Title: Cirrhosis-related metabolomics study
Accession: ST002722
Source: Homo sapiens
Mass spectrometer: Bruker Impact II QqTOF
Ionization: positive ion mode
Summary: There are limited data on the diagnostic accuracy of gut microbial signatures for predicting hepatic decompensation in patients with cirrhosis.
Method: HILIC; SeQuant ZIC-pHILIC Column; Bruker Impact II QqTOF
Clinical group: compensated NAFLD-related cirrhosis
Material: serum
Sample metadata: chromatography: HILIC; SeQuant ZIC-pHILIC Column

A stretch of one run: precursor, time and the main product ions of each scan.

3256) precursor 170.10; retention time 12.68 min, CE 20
95.06 255
96.07 999
97.08 201
109.08 393
124.09 279
126.11 220
170.10 534

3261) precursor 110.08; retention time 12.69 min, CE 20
81.05 530
82.06 999
83.06 901
93.05 292
110.08 407

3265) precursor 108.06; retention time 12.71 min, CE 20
81.05 999
82.06 863
83.06 994

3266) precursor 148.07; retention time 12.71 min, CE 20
84.05 999

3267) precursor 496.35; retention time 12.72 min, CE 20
184.08 603
496.35 999

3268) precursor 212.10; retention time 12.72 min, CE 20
212.10 999

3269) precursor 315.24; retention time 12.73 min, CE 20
93.07 120
135.12 110
193.13 231
313.22 110
315.24 999

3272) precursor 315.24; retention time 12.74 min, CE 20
81.07 131
93.07 156
123.05 110
135.12 202
193.13 366
231.14 116
247.17 99
299.21 144
313.22 140
315.24 999

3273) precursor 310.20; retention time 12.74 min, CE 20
223.12 60
295.18 999
296.18 210
297.19 59

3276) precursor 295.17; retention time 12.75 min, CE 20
295.18 999

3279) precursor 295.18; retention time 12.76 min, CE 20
295.17 999

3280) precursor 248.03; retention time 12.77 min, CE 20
116.01 496
133.03 906
246.21 999

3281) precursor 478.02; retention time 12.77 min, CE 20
133.03 999
248.03 656

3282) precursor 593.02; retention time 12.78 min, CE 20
133.03 491
231.00 227
248.03 999
363.02 705

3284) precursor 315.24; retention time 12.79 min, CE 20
81.07 117
93.07 133
135.12 141
193.13 384
231.15 145
259.18 182
271.17 88
299.21 98
313.22 255
315.24 999

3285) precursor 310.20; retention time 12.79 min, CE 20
223.12 44
295.18 999
296.18 187

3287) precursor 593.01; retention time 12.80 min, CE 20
133.03 442
231.00 194
248.03 999
363.02 637

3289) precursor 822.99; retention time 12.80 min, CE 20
478.02 872
593.01 999

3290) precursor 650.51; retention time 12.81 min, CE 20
133.03 999
248.03 591

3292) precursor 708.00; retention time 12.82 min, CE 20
133.03 579
248.03 660
363.02 999
478.02 846

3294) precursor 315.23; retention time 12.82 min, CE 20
69.07 111
93.07 153
123.05 105
135.12 155
193.13 344
259.17 146
299.21 203
313.22 212
315.24 999

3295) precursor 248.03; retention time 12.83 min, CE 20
88.08 222
116.01 618
133.03 999
246.21 706

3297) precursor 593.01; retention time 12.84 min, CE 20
133.03 720
231.00 272
248.03 999
363.02 592

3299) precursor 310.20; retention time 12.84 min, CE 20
223.12 44
295.17 999
296.18 219
297.19 55

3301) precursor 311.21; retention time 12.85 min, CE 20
295.18 999
296.18 244
297.18 41
299.21 51
311.21 150

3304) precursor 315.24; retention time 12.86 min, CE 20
69.07 121
81.07 195
93.07 156
109.11 110
123.05 137
135.12 196
193.13 243
231.14 167
259.18 127
299.21 145
313.22 201
315.24 999

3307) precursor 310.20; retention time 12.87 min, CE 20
223.12 51
295.18 999
296.18 260

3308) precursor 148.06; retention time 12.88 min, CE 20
84.05 999

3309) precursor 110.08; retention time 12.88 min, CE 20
81.05 499
82.06 999
83.06 834

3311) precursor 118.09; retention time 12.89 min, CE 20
118.09 999
